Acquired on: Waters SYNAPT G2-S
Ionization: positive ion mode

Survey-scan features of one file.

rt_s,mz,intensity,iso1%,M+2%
1157,179.1189,6.1e2,-,-
1157,292.1897,5.7e2,-,-
1157,290.1736,5.6e2,-,-
1157,305.1860,5.4e2,-,-
1157,170.1283,4.9e2,-,-
1162,296.2943,1.9e3,-,-
1162,241.2717,1.1e3,-,-
1162,166.1336,5.9e2,-,-
1162,325.2123,5.8e2,-,-
1162,391.3391,5.0e2,-,-
1162,165.1388,4.8e2,-,-
1165,782.1466,1.3e3,-,-
1165,837.2216,9.9e2,-,-
1165,342.0164,9.2e2,-,-
1165,665.4203,8.3e2,-,-
1165,182.1737,6.8e2,-,-
1165,540.4445,6.7e2,-,-
1165,792.6635,6.5e2,-,-
1165,607.3824,6.1e2,-,-
1170,139.1233,1.4e3,-,-
1170,708.1279,1.1e3,-,-
1170,283.0445,6.7e2,-,-
1170,824.7570,6.5e2,-,-
1170,796.7398,6.0e2,-,-
1170,218.1076,3.9e2,-,-
1174,137.0462,1.6e3,-,-
1174,476.2998,8.7e2,-,-
1174,371.3266,8.3e2,-,-
1174,633.1063,7.3e2,-,-
1174,355.2186,7.2e2,-,-
1174,211.1810,6.7e2,-,-
1174,665.4625,6.6e2,-,-
1174,761.3872,6.4e2,-,-
1174,233.1642,6.0e2,-,-
1174,758.5682,5.7e2,-,-
1174,815.6306,4.2e2,-,-
1178,631.1116,1.4e3,-,-
1178,803.6531,9.1e2,-,-
1178,701.3980,6.3e2,-,-
1178,370.3875,5.3e2,-,-
1178,841.6485,5.0e2,-,-
1178,628.4927,4.9e2,-,-
1178,509.4526,4.8e2,-,-
1178,697.6503,4.2e2,-,-
1178,575.5027,3.9e2,-,-
1178,137.1079,3.9e2,-,-
1182,207.1856,8.1e2,-,-
1182,413.2693,7.5e2,-,-
1182,343.2911,7.1e2,-,-
1182,374.3456,7.0e2,-,-
1182,783.1452,6.9e2,-,-
1182,244.7865,6.8e2,-,-
1182,789.6185,5.9e2,-,-
1182,262.1801,5.5e2,-,-
1182,315.1768,4.5e2,-,-
1182,184.1694,4.2e2,-,-
1186,817.6513,8.8e2,-,-
1186,454.6031,8.8e2,-,-
1186,541.2653,8.7e2,-,-
1186,280.1924,7.7e2,-,-
1186,297.2176,6.9e2,-,-
1186,212.2006,6.9e2,-,-
1186,552.5060,6.0e2,-,-
1186,842.6648,5.8e2,-,-
1186,261.1971,5.1e2,-,-
1186,110.0716,5.0e2,-,-
1186,437.2337,4.6e2,-,-
1186,136.0627,4.6e2,-,-
1186,705.4932,4.3e2,-,-
1186,330.3140,4.1e2,-,-
1190,706.1276,2.2e3,-,-
1190,707.1322,1.8e3,-,-
1190,210.1574,1.1e3,-,-
1190,600.4673,9.5e2,-,-
1190,366.1603,7.7e2,-,-
1190,325.3277,6.7e2,-,-
1190,261.1934,5.9e2,-,-
1190,813.6242,5.4e2,-,-
1190,551.3259,4.9e2,-,-
1194,307.0432,9.1e2,-,-
1194,250.1920,7.7e2,-,-
1194,351.0982,7.1e2,-,-
1194,640.5773,5.8e2,-,-
1194,335.1674,5.6e2,-,-
1194,784.4867,5.6e2,-,-
1194,153.0914,4.9e2,-,-
1194,365.2784,4.6e2,-,-
1194,198.1858,3.9e2,-,-
1199,371.2295,1.2e3,-,-
1199,476.3056,8.8e2,-,-
1199,632.1091,7.2e2,-,-
1199,335.1249,6.9e2,-,-
1199,437.3121,5.1e2,-,-
1199,167.1180,4.8e2,-,-
1199,777.5675,4.1e2,-,-
1199,565.3565,3.9e2,-,-
1202,537.4827,6.5e2,-,-
1202,824.7655,5.9e2,-,-
1202,270.2176,5.8e2,-,-
1202,251.0477,5.8e2,-,-
